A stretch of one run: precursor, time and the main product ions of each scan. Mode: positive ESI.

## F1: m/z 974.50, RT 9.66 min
960.590:100.0%
964.343:41.3%
964.595:38.7%
965.559:36.2%
961.592:34.1%
961.108:33.5%
972.593:32.7%
960.353:32.0%
971.365:31.2%
958.579:30.9%
955.581:30.4%
959.591:30.3%
970.344:30.1%
972.362:29.6%
963.337:29.5%
964.104:28.5%
970.829:26.0%
966.579:25.0%

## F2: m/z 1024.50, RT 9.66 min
1004.621:100.0%
1006.497:57.3%
1007.004:47.9%
1005.625:41.9%
1006.008:41.2%
1007.503:36.6%
1015.629:32.4%
1006.599:32.3%
1009.588:27.3%
1015.376:26.5%
1020.653:26.5%
1001.598:24.1%
1016.137:23.9%
1010.606:22.9%
992.128:21.8%
1016.624:21.5%
1001.868:20.9%
996.132:20.5%

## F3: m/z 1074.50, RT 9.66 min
1053.417:100.0%
1054.414:60.5%
888.328:42.1%
1055.428:28.7%
1056.404:25.5%
741.262:18.3%
1058.998:17.4%
889.349:15.2%
684.240:14.4%
1047.406:14.1%
1058.332:12.7%
1057.391:12.1%
1063.877:12.1%
1062.103:12.0%
1046.402:12.0%
1058.014:11.9%
1051.654:11.8%
1070.640:11.1%

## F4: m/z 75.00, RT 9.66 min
59.052:100.0%
69.046:34.6%
61.041:21.7%
70.065:11.1%
53.002:10.9%
72.045:7.8%
60.082:7.2%
60.044:5.4%
55.054:5.1%
72.082:3.9%
53.038:3.4%
51.023:3.3%
56.048:2.6%
54.006:2.5%
65.037:2.3%

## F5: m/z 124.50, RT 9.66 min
118.086:100.0%
58.065:55.2%
59.049:21.9%
59.072:14.4%
77.036:10.4%
70.066:10.3%
119.090:9.9%
108.077:8.4%
109.010:7.7%
121.032:7.4%
65.039:7.3%
73.066:7.1%
72.080:6.7%
122.092:6.6%
79.054:5.3%
91.054:5.3%
61.035:5.1%
83.059:5.1%

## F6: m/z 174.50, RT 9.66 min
162.111:100.0%
149.021:63.9%
170.094:30.1%
133.063:27.7%
135.042:27.4%
103.040:24.5%
105.068:23.7%
135.095:21.7%
163.129:20.2%
107.056:18.5%
84.957:17.2%
134.061:16.9%
117.064:15.8%
70.065:15.6%
91.053:15.5%
171.105:15.4%
125.092:15.4%
124.076:14.9%

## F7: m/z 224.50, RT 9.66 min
149.023:100.0%
73.064:90.5%
205.156:80.7%
159.065:34.8%
207.161:33.7%
220.183:33.1%
217.108:29.3%
91.053:26.5%
165.057:26.0%
93.068:25.9%
121.066:25.0%
222.112:22.9%
131.103:22.4%
210.117:21.1%
129.071:19.4%
140.999:19.1%
171.098:18.6%
77.037:17.9%

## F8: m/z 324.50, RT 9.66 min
302.106:100.0%
301.137:87.8%
255.113:57.7%
227.118:49.3%
315.133:48.1%
256.100:37.2%
317.119:37.2%
305.159:31.4%
273.126:31.3%
309.125:29.3%
305.119:26.6%
197.929:24.8%
185.104:24.5%
164.075:23.7%
303.108:23.1%
241.098:21.4%
299.092:21.3%
112.897:21.2%

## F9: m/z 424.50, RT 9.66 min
411.750:100.0%
147.048:72.3%
389.736:72.1%
412.248:61.9%
133.086:42.1%
422.217:29.5%
390.237:29.3%
390.729:27.8%
177.113:23.9%
391.235:21.1%
412.753:20.3%
227.129:19.6%
416.264:19.5%
414.280:19.3%
368.713:18.3%
221.086:18.1%
413.259:17.7%
397.246:17.3%

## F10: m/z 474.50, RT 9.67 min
445.116:100.0%
341.019:81.8%
133.087:60.0%
429.087:52.0%
147.067:47.1%
447.125:40.7%
207.034:39.7%
221.085:39.0%
430.093:35.7%
89.061:33.0%
459.289:32.3%
446.127:32.0%
342.020:30.2%
295.102:30.2%
369.123:28.8%
281.056:27.4%
177.114:27.1%
431.091:27.1%

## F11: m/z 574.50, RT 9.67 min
569.283:100.0%
553.296:71.4%
567.282:41.9%
133.084:32.3%
570.297:31.0%
551.230:29.4%
555.247:28.4%
301.114:25.1%
554.315:21.0%
571.291:20.1%
559.472:20.0%
568.292:17.2%
571.254:16.7%
562.332:16.0%
89.058:13.9%
564.356:13.7%
557.366:13.6%
541.295:13.4%

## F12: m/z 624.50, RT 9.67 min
166.086:100.0%
613.322:90.9%
619.752:79.0%
620.252:66.3%
120.080:63.0%
610.186:46.9%
601.268:43.9%
612.193:42.8%
611.211:40.4%
355.067:26.6%
620.746:26.4%
497.204:24.2%
602.265:23.9%
619.401:23.1%
614.328:22.0%
619.493:19.5%
615.307:19.3%
606.374:18.0%

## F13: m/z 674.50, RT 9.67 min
657.346:100.0%
177.088:44.0%
671.319:40.7%
659.309:33.3%
658.344:27.6%
120.081:24.5%
651.391:23.4%
655.345:22.0%
655.278:21.9%
660.329:21.3%
669.302:20.7%
654.759:20.5%
650.400:19.8%
672.328:18.9%
672.409:18.6%
652.410:17.6%
324.155:15.8%
133.088:15.1%

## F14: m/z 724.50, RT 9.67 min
699.283:100.0%
699.785:72.4%
698.790:45.2%
177.088:34.0%
700.289:33.2%
718.262:33.0%
718.759:27.8%
710.266:23.2%
710.453:19.4%
716.435:18.1%
710.772:16.4%
324.154:15.9%
717.394:15.2%
717.773:14.9%
654.759:14.6%
704.884:12.7%
715.352:12.6%
709.779:12.0%

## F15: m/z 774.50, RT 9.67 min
770.458:100.0%
771.472:55.0%
772.460:37.7%
765.451:24.6%
766.242:24.6%
766.495:22.2%
767.469:21.1%
765.739:19.2%
761.495:18.6%
765.992:18.4%
759.226:18.3%
761.732:17.6%
768.477:17.1%
766.737:15.9%
769.279:15.2%
768.689:14.9%
753.476:14.7%
750.467:14.7%

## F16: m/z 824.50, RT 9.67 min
814.485:100.0%
815.487:46.9%
819.436:39.1%
821.523:31.7%
821.773:25.5%
816.497:23.8%
822.016:23.6%
817.267:20.3%
817.513:17.9%
820.443:17.5%
822.272:17.0%
821.276:16.1%
817.016:14.5%
809.320:13.8%
816.766:11.2%
761.441:10.6%
816.109:10.1%
808.508:9.9%

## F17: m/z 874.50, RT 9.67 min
858.514:100.0%
859.521:50.1%
863.465:44.3%
860.524:33.0%
872.552:27.5%
849.538:24.2%
864.498:24.2%
849.289:20.2%
872.807:18.6%
861.532:16.9%
865.526:16.6%
872.309:16.5%
849.789:14.4%
849.043:13.4%
862.527:13.2%
855.537:13.1%
853.534:13.0%
866.551:12.6%

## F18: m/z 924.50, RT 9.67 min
905.067:100.0%
904.815:89.4%
902.534:72.2%
916.572:67.6%
905.327:66.8%
905.583:62.3%
904.567:62.2%
900.556:62.0%
903.540:47.9%
910.248:46.1%
909.550:44.9%
917.569:44.5%
914.564:44.5%
910.578:43.8%
908.311:43.7%
907.541:42.6%
910.329:42.2%
918.565:40.1%

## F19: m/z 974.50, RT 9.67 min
960.587:100.0%
971.583:55.6%
961.587:55.6%
966.591:43.1%
960.100:43.0%
964.351:42.0%
953.581:41.1%
961.097:35.9%
970.596:34.9%
964.596:34.9%
965.573:34.4%
952.571:34.1%
964.838:32.6%
956.590:32.5%
971.364:32.3%
960.858:31.6%
946.942:31.4%
960.352:30.4%

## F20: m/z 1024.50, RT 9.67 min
1004.611:100.0%
1005.987:74.0%
1006.498:59.0%
1005.616:53.3%
1003.587:47.5%
1009.573:38.0%
1007.001:36.8%
1019.881:36.4%
988.605:34.9%
1020.127:34.8%
1015.366:34.2%
1021.321:32.7%
1016.639:31.1%
1020.642:30.5%
1016.372:29.9%
1020.975:29.4%
991.608:26.9%
1014.619:26.0%

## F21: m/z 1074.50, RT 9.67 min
1053.414:100.0%
1054.422:59.7%
888.337:43.7%
1055.423:26.9%
889.329:17.0%
1056.417:16.3%
741.259:15.2%
1057.667:14.6%
1051.394:14.3%
1047.160:12.5%
1071.421:12.5%
1052.658:11.6%
1052.363:11.2%
1058.660:9.7%
1064.003:9.5%
1070.398:9.3%
1058.326:8.8%
1057.841:8.8%

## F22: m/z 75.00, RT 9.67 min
59.049:100.0%
69.043:28.4%
60.078:13.7%
61.034:13.1%
53.001:11.2%
58.064:9.6%
60.046:7.6%
53.037:5.8%
65.037:4.9%
70.046:3.5%
73.067:3.2%
72.993:3.2%
70.065:3.1%
72.079:2.8%
62.018:2.2%
56.046:2.1%

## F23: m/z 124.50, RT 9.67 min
118.088:100.0%
58.066:78.3%
59.073:23.1%
59.051:21.7%
65.040:13.1%
91.055:11.4%
70.066:11.4%
72.081:10.0%
73.065:9.8%
121.028:8.7%
119.091:8.4%
114.066:7.0%
117.083:6.6%
77.039:6.2%
122.101:5.7%
109.012:5.4%
108.083:5.4%
55.055:5.0%

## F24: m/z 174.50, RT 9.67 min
162.112:100.0%
149.024:60.1%
135.043:55.9%
131.080:32.1%
163.126:27.8%
107.082:25.8%
171.102:25.0%
170.097:23.6%
133.064:23.3%
152.066:21.7%
163.040:20.0%
150.105:19.8%
151.111:18.4%
70.064:18.2%
121.030:18.1%
118.084:18.1%
117.059:17.9%
77.038:17.3%

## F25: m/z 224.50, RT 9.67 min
149.023:100.0%
73.065:69.3%
205.159:68.6%
159.067:47.0%
91.054:39.7%
219.178:34.8%
93.069:34.6%
217.106:34.0%
165.058:30.3%
207.160:30.2%
171.100:26.3%
79.055:25.9%
179.074:25.8%
206.159:25.2%
155.070:24.5%
119.089:22.9%
129.070:22.3%
77.039:22.0%

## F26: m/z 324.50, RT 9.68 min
301.126:100.0%
302.100:86.6%
255.112:77.5%
256.102:48.2%
317.112:42.5%
315.130:41.5%
133.084:39.6%
321.131:39.2%
241.097:37.8%
313.183:36.2%
228.101:33.9%
309.118:33.5%
274.108:32.3%
273.123:32.3%
191.088:30.2%
227.122:27.3%
299.152:27.3%
177.109:26.0%

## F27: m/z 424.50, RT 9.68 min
147.048:100.0%
133.086:83.7%
411.747:81.3%
177.113:54.3%
412.250:49.2%
389.736:47.9%
89.058:30.7%
295.098:29.7%
191.074:27.5%
415.255:24.7%
412.749:24.7%
249.144:24.1%
221.140:24.0%
397.239:21.9%
390.729:21.7%
221.090:21.5%
405.233:20.9%
341.016:20.7%

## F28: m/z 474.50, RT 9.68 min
445.124:100.0%
429.092:92.3%
341.020:89.5%
147.057:78.6%
133.088:65.9%
433.761:55.6%
369.127:50.6%
89.060:49.7%
446.121:46.2%
221.085:45.7%
453.214:44.5%
462.160:39.7%
177.114:39.1%
430.090:35.9%
463.238:29.8%
447.116:27.5%
459.292:27.2%
431.089:27.1%

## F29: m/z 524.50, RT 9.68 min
281.051:100.0%
133.085:49.8%
511.331:45.5%
511.832:40.4%
502.813:38.8%
519.148:35.0%
512.331:33.4%
503.318:33.2%
282.052:31.6%
520.332:28.0%
519.223:28.0%
503.102:27.5%
147.059:27.4%
507.233:27.0%
415.041:26.2%
505.341:25.8%
283.050:23.5%
416.038:22.2%

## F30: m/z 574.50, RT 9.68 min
569.292:100.0%
567.272:62.5%
571.251:34.5%
133.085:32.6%
564.351:30.5%
570.298:30.0%
553.305:26.4%
554.336:25.1%
553.263:24.5%
541.304:22.3%
572.252:21.6%
568.277:20.5%
331.235:20.3%
561.387:20.2%
301.117:19.9%
545.320:18.0%
558.235:17.6%
555.259:17.0%

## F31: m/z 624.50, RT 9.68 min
166.086:100.0%
619.757:78.0%
613.323:72.0%
620.258:66.2%
601.262:65.4%
120.079:63.8%
619.391:44.0%
610.189:40.2%
611.199:38.3%
355.071:32.0%
620.753:28.0%
614.322:26.7%
612.187:26.3%
602.270:22.1%
619.493:20.9%
611.315:20.1%
497.199:19.1%
615.297:17.4%

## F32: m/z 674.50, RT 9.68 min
657.348:100.0%
658.340:29.7%
177.087:29.7%
659.326:22.8%
655.271:18.9%
120.080:13.9%
657.715:13.8%
324.154:13.8%
671.320:12.8%
654.249:12.5%
655.766:11.7%
429.085:11.6%
650.406:11.5%
660.336:11.2%
654.754:10.7%
650.716:10.5%
658.203:10.4%
664.398:9.7%

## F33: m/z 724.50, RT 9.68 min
699.281:100.0%
177.087:58.1%
699.782:57.7%
718.260:50.4%
718.770:45.6%
698.786:45.1%
700.282:39.6%
717.373:34.7%
715.354:32.8%
703.338:30.6%
710.277:29.7%
324.158:25.0%
721.258:23.6%
719.263:22.9%
716.435:21.2%
716.936:20.5%
709.437:20.1%
698.433:19.9%

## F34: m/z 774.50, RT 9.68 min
770.462:100.0%
771.470:46.3%
766.483:27.8%
766.234:25.8%
765.990:24.9%
772.463:23.3%
761.480:20.4%
766.741:19.6%
765.462:19.3%
762.480:19.3%
762.243:17.9%
761.983:17.9%
761.245:17.3%
765.734:17.1%
758.222:17.0%
761.738:16.8%
755.474:16.7%
759.227:16.4%

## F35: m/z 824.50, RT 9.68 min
814.480:100.0%
815.484:47.9%
819.434:42.4%
821.513:36.3%
821.765:34.8%
816.481:26.3%
817.511:20.9%
816.761:19.5%
817.008:17.3%
821.268:16.6%
822.018:15.9%
820.461:15.9%
822.278:14.4%
817.760:12.5%
817.271:11.8%
808.993:11.7%
813.287:11.3%
816.305:11.0%

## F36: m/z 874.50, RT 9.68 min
858.506:100.0%
859.501:57.0%
863.450:32.6%
860.509:31.5%
872.547:25.7%
872.803:19.1%
849.532:18.8%
849.788:16.1%
864.462:16.0%
849.281:14.6%
861.522:13.1%
849.024:12.0%
845.281:11.5%
872.309:11.1%
866.764:10.7%
855.514:10.5%
868.514:10.5%
853.510:10.4%

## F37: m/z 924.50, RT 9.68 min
902.540:100.0%
903.539:52.9%
907.500:46.3%
904.563:38.2%
900.567:31.9%
905.325:30.8%
904.810:29.6%
905.069:29.4%
908.510:26.7%
900.321:23.6%
916.561:23.0%
921.551:20.0%
905.561:19.8%
910.563:19.3%
917.563:19.1%
900.817:18.6%
909.919:17.4%
909.563:17.2%

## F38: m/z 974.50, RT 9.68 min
960.597:100.0%
965.573:48.4%
964.841:47.9%
953.115:43.5%
964.594:42.1%
961.599:40.9%
958.575:39.6%
971.595:36.9%
962.578:34.4%
959.593:33.2%
955.590:33.1%
971.353:32.8%
956.598:32.5%
964.354:30.3%
960.099:29.7%
951.573:29.6%
957.597:29.1%
952.587:29.1%

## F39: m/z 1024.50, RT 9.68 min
1004.618:100.0%
1009.579:55.8%
1005.621:54.2%
1006.485:47.5%
1005.978:43.1%
1006.988:32.5%
1010.594:31.2%
1019.873:30.9%
1019.621:30.9%
1020.633:29.5%
1021.638:28.6%
1020.129:28.1%
1015.872:27.8%
1016.598:24.1%
1022.384:22.8%
1005.370:22.2%
1006.621:22.2%
997.597:21.2%

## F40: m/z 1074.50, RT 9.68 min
1053.411:100.0%
1054.417:59.5%
888.333:36.3%
1055.408:25.2%
741.263:20.5%
1056.403:18.3%
889.326:16.4%
1053.610:14.9%
1053.922:13.8%
1063.354:11.8%
684.251:11.0%
1057.997:10.9%
1052.638:10.9%
1071.619:10.3%
1064.598:10.0%
1070.638:9.9%
1061.409:9.6%
1072.608:8.5%

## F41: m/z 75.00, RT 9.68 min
59.049:100.0%
61.033:29.3%
69.044:19.2%
53.000:11.9%
70.065:8.9%
60.045:8.6%
60.080:5.2%
72.044:4.9%
58.036:4.4%
51.021:4.1%
53.037:3.8%
72.082:3.7%
65.042:3.5%
60.985:3.0%
55.053:2.9%
56.051:2.5%
73.064:2.4%
67.054:2.3%

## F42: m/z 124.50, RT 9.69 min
118.086:100.0%
58.065:54.5%
59.071:17.7%
65.037:12.3%
59.048:11.9%
73.064:9.7%
70.063:8.2%
114.065:7.6%
121.033:7.6%
91.053:6.5%
119.088:6.2%
109.100:6.0%
77.037:5.9%
93.035:5.6%
61.034:5.0%
81.068:5.0%
117.061:4.7%
114.091:4.3%

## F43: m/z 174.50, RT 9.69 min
162.110:100.0%
149.022:69.9%
163.133:49.6%
135.045:43.8%
107.071:36.4%
133.065:29.9%
163.040:26.3%
115.054:24.9%
89.059:23.8%
93.063:22.1%
107.055:19.6%
135.100:18.9%
149.118:18.0%
91.054:17.8%
156.083:17.4%
171.145:17.3%
105.068:17.1%
170.095:16.2%

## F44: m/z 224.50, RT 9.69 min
205.159:100.0%
73.065:92.2%
149.025:91.6%
220.182:58.8%
165.057:45.9%
77.039:37.6%
131.108:36.3%
159.067:35.0%
219.053:34.5%
91.056:34.0%
217.108:33.8%
93.069:33.7%
207.164:32.9%
171.102:30.4%
219.176:27.4%
222.112:26.2%
221.171:24.9%
191.071:24.8%

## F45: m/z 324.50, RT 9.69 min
301.127:100.0%
255.115:86.0%
302.102:76.2%
256.101:60.0%
114.894:44.3%
228.108:40.6%
197.929:37.9%
241.101:37.0%
177.112:36.6%
251.086:36.6%
303.119:34.8%
214.115:34.7%
317.121:33.3%
287.096:32.8%
315.135:30.9%
112.896:30.6%
319.133:30.2%
273.123:30.0%

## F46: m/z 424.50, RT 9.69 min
411.748:100.0%
147.048:69.8%
412.253:49.5%
133.087:48.6%
389.736:46.8%
421.225:44.9%
89.060:37.6%
177.114:36.5%
416.254:34.7%
191.073:33.1%
207.033:31.6%
390.736:24.6%
249.142:22.8%
295.108:21.8%
415.253:21.2%
407.179:20.9%
281.053:20.3%
390.230:18.3%

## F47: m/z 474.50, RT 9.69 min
341.015:100.0%
433.760:94.9%
133.085:92.7%
147.049:77.1%
445.119:67.5%
429.090:55.9%
89.059:52.5%
221.082:45.0%
434.267:44.6%
177.110:44.2%
369.122:38.0%
453.208:32.6%
446.117:32.3%
343.014:30.6%
342.018:27.6%
295.100:25.9%
460.280:25.5%
430.087:23.8%

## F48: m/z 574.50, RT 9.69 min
569.298:100.0%
567.280:47.8%
553.261:44.5%
571.262:37.1%
570.295:27.8%
564.352:26.4%
553.316:24.5%
551.306:24.5%
563.180:20.7%
133.087:19.9%
331.226:19.8%
552.207:19.8%
301.126:19.8%
560.336:19.5%
559.477:18.9%
555.293:18.8%
255.118:18.2%
545.319:16.9%

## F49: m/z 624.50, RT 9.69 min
166.087:100.0%
620.254:78.0%
613.314:76.9%
619.755:69.9%
120.080:63.0%
619.393:58.9%
601.269:48.8%
610.186:46.8%
620.754:39.5%
614.316:34.4%
611.184:30.9%
355.069:29.4%
602.275:25.0%
612.187:22.6%
497.194:19.6%
611.238:18.2%
615.329:16.3%
619.488:15.7%

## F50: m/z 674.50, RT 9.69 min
657.348:100.0%
658.349:22.9%
177.088:22.0%
659.339:20.8%
655.282:17.8%
671.338:16.6%
664.393:15.6%
654.776:11.9%
120.081:11.4%
660.323:8.7%
652.414:8.6%
429.096:8.3%
654.361:8.0%
653.410:7.6%
663.886:7.4%
654.256:7.3%
650.726:6.9%
324.162:6.9%

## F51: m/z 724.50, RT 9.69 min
699.282:100.0%
699.783:64.6%
698.785:56.9%
177.086:50.8%
718.257:40.3%
718.767:34.2%
717.369:32.3%
710.272:30.2%
703.328:29.7%
715.355:29.4%
700.281:26.8%
710.766:23.3%
716.939:20.4%
710.443:20.3%
120.079:19.8%
324.153:19.7%
717.756:19.5%
719.257:19.2%

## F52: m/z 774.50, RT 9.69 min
770.454:100.0%
771.464:58.0%
758.230:35.6%
761.480:30.4%
761.732:30.1%
761.230:29.5%
765.731:27.0%
772.466:26.8%
762.230:26.6%
766.479:25.7%
766.238:25.3%
759.221:24.5%
765.985:23.2%
762.484:22.1%
763.279:20.3%
771.243:20.0%
761.395:20.0%
755.477:19.5%

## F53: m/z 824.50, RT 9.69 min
814.481:100.0%
815.484:59.4%
819.431:53.6%
821.517:35.3%
816.493:34.2%
821.768:27.2%
817.519:23.7%
817.264:22.6%
820.448:19.0%
761.441:17.7%
822.017:17.4%
821.267:17.2%
817.019:16.4%
822.277:15.8%
808.504:14.7%
809.508:14.5%
816.762:14.2%
813.496:14.1%

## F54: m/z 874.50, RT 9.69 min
858.514:100.0%
859.518:54.7%
860.521:39.2%
863.459:37.9%
872.547:31.8%
849.287:25.9%
864.481:24.3%
849.540:22.3%
872.807:17.8%
849.792:16.1%
860.322:14.5%
849.040:14.4%
859.287:13.0%
855.535:12.8%
870.537:12.8%
872.297:12.1%
870.063:12.1%
863.766:11.2%

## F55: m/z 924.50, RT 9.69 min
902.539:100.0%
903.540:55.8%
907.498:39.6%
904.560:38.4%
908.508:24.0%
905.069:20.8%
905.330:19.0%
905.561:18.2%
900.558:16.6%
904.821:16.0%
916.564:14.5%
901.545:11.6%
910.555:10.9%
914.308:10.6%
919.567:10.3%
909.574:10.3%
909.067:10.1%
916.070:9.7%

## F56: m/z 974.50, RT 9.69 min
960.599:100.0%
964.347:48.3%
960.347:43.3%
961.590:42.2%
969.606:37.2%
971.598:36.7%
971.357:36.6%
953.585:33.6%
966.340:32.0%
958.327:31.9%
959.586:31.4%
961.101:31.4%
962.599:30.9%
955.579:30.7%
950.582:30.2%
968.884:29.8%
972.356:28.8%
968.096:28.7%

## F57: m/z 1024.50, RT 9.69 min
1004.616:100.0%
1005.999:81.6%
1006.484:78.0%
1006.986:64.1%
1005.616:61.4%
1020.140:46.9%
1015.618:46.1%
1009.571:44.6%
1021.332:44.1%
1020.985:44.0%
1005.081:41.6%
1017.600:38.9%
1018.591:35.4%
1014.096:35.3%
1019.631:34.1%
1019.880:34.0%
1022.323:33.4%
1016.136:33.3%

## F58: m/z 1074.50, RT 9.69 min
1053.415:100.0%
1054.409:70.9%
888.340:38.4%
1055.434:32.4%
1071.435:21.5%
741.271:20.7%
1064.378:16.9%
889.338:16.7%
1058.019:14.2%
1054.605:13.6%
1046.399:12.9%
1053.636:12.8%
1072.408:12.8%
1036.380:11.9%
1056.400:11.7%
1059.605:11.3%
927.338:11.2%
1052.324:11.0%

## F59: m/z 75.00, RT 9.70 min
59.051:100.0%
69.047:21.6%
61.034:20.8%
53.003:11.4%
60.047:6.7%
51.023:5.0%
60.079:4.8%
58.068:4.4%
70.068:3.9%
73.066:3.6%
56.050:2.8%
72.077:2.4%
60.064:2.2%

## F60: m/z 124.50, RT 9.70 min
118.086:100.0%
58.065:67.6%
59.071:25.9%
59.049:15.4%
65.038:14.2%
73.064:12.9%
77.037:11.7%
109.011:11.1%
121.033:10.5%
72.082:10.5%
121.082:8.3%
119.088:8.2%
122.096:8.1%
116.062:7.4%
109.063:7.4%
114.090:7.3%
108.076:7.1%
70.065:6.8%

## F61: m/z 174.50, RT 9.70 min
162.112:100.0%
149.022:61.9%
135.043:42.8%
89.059:37.9%
107.071:27.5%
163.130:27.4%
93.063:25.3%
163.039:24.2%
157.087:23.6%
133.067:23.3%
110.067:22.1%
118.079:20.0%
162.067:19.7%
158.092:17.6%
117.060:16.1%
170.097:16.0%
120.080:15.4%
57.070:15.2%

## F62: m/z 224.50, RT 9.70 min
149.023:100.0%
73.065:70.8%
205.158:69.2%
165.054:53.5%
220.181:44.5%
207.163:37.8%
159.065:31.7%
121.065:29.3%
93.070:29.1%
171.106:27.5%
217.106:27.2%
131.108:26.7%
147.076:25.1%
77.038:23.6%
129.068:23.1%
177.054:22.6%
146.067:21.4%
217.178:21.2%

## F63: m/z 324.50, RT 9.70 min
302.107:100.0%
301.129:92.3%
317.114:55.9%
287.105:50.6%
321.140:48.0%
133.088:44.7%
255.118:43.8%
227.121:43.5%
283.174:38.5%
256.101:38.1%
318.175:38.1%
315.138:36.2%
112.897:34.7%
241.097:34.6%
309.116:34.1%
273.132:33.7%
225.089:30.7%
319.134:30.2%

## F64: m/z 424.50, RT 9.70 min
411.751:100.0%
147.049:98.9%
133.088:48.6%
389.741:43.6%
412.256:39.7%
177.113:38.9%
89.059:38.4%
416.248:36.5%
409.194:32.1%
417.246:31.3%
207.033:31.2%
390.240:29.6%
309.198:28.6%
385.161:28.5%
295.107:27.2%
191.074:27.0%
161.091:26.4%
149.025:23.4%

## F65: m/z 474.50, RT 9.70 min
433.761:100.0%
341.018:79.2%
147.052:76.4%
445.119:69.4%
133.085:67.9%
89.059:45.2%
434.263:44.4%
177.112:42.9%
429.089:42.5%
446.121:35.6%
453.211:32.7%
295.104:26.9%
207.032:26.7%
459.276:26.1%
459.195:25.7%
369.121:25.4%
462.144:24.1%
221.084:24.0%

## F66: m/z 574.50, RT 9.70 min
569.296:100.0%
553.299:63.6%
567.276:45.8%
301.136:32.6%
571.261:28.5%
551.284:25.1%
564.366:22.6%
133.087:21.9%
570.299:21.5%
555.274:18.3%
547.332:18.2%
562.378:17.3%
559.469:17.3%
545.332:16.5%
563.398:16.2%
559.311:15.5%
560.437:14.9%
177.113:13.6%

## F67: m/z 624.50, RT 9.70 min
166.085:100.0%
619.390:94.8%
620.249:92.0%
613.320:86.8%
619.751:81.4%
610.184:77.4%
611.190:71.8%
601.264:67.0%
120.080:61.4%
355.070:54.6%
612.183:48.9%
620.385:41.4%
602.261:39.6%
620.750:37.0%
614.341:36.5%
606.371:30.2%
621.255:25.2%
615.301:21.5%

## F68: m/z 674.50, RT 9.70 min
657.344:100.0%
658.348:29.3%
659.324:25.6%
177.086:20.1%
671.335:16.8%
655.263:14.9%
654.374:12.5%
658.217:11.7%
654.771:11.2%
652.421:10.8%
120.079:9.3%
655.764:8.9%
429.090:8.6%
664.391:8.2%
663.433:8.1%
657.716:8.1%
653.400:7.9%
497.201:7.9%

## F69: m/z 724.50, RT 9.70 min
699.279:100.0%
699.777:84.5%
718.260:49.0%
698.790:44.5%
177.086:43.8%
700.282:35.3%
718.768:29.6%
710.266:25.8%
717.358:24.7%
716.436:23.7%
717.764:21.1%
324.151:20.9%
715.360:19.7%
703.333:19.6%
120.079:15.9%
710.766:15.1%
698.444:15.0%
714.446:14.1%

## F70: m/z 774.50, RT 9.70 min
770.452:100.0%
771.456:71.9%
761.477:38.0%
765.438:33.7%
759.221:32.3%
766.467:30.0%
765.985:28.2%
759.386:28.2%
761.231:25.5%
768.477:24.9%
765.729:23.9%
772.473:21.7%
768.873:21.3%
766.230:20.9%
760.240:20.8%
761.734:20.8%
758.249:19.1%
766.722:18.9%

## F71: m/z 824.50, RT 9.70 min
814.487:100.0%
815.492:59.0%
819.446:43.6%
821.522:40.4%
821.774:37.7%
816.491:36.5%
821.266:30.1%
820.449:23.6%
822.023:22.2%
817.508:18.9%
817.023:17.2%
808.494:16.7%
817.267:16.6%
822.273:16.5%
816.767:16.4%
818.283:15.9%
822.524:14.7%
813.498:13.8%

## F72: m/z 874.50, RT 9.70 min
858.518:100.0%
859.513:57.8%
863.482:47.8%
860.519:41.2%
872.552:32.6%
849.533:28.6%
849.288:23.8%
864.498:23.1%
865.508:20.3%
849.783:19.3%
855.277:15.3%
872.808:15.0%
857.528:14.1%
850.529:13.8%
845.034:13.3%
869.537:13.0%
857.745:13.0%
868.507:12.3%

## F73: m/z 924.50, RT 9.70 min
902.538:100.0%
903.536:56.1%
907.490:47.2%
904.559:35.4%
909.530:23.7%
905.570:20.6%
908.500:20.4%
904.818:20.2%
900.560:17.2%
905.069:16.5%
905.324:16.3%
916.562:12.4%
910.570:10.8%
900.325:10.5%
922.553:10.2%
919.564:8.9%
900.826:8.8%
849.502:8.7%

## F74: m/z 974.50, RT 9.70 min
960.590:100.0%
965.537:51.3%
964.596:46.6%
968.580:42.3%
956.348:40.5%
964.353:38.6%
961.588:37.1%
959.573:34.7%
960.864:34.7%
954.352:34.7%
970.589:33.5%
967.509:33.3%
971.381:32.8%
953.577:32.5%
960.345:31.9%
967.204:30.4%
968.320:29.7%
955.580:29.5%

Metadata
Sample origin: Homo sapiens
Acquired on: TripleTOF 5600+
Method: SWATH positive mode
Clinical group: NASH without carcinoma
Material: serum
Data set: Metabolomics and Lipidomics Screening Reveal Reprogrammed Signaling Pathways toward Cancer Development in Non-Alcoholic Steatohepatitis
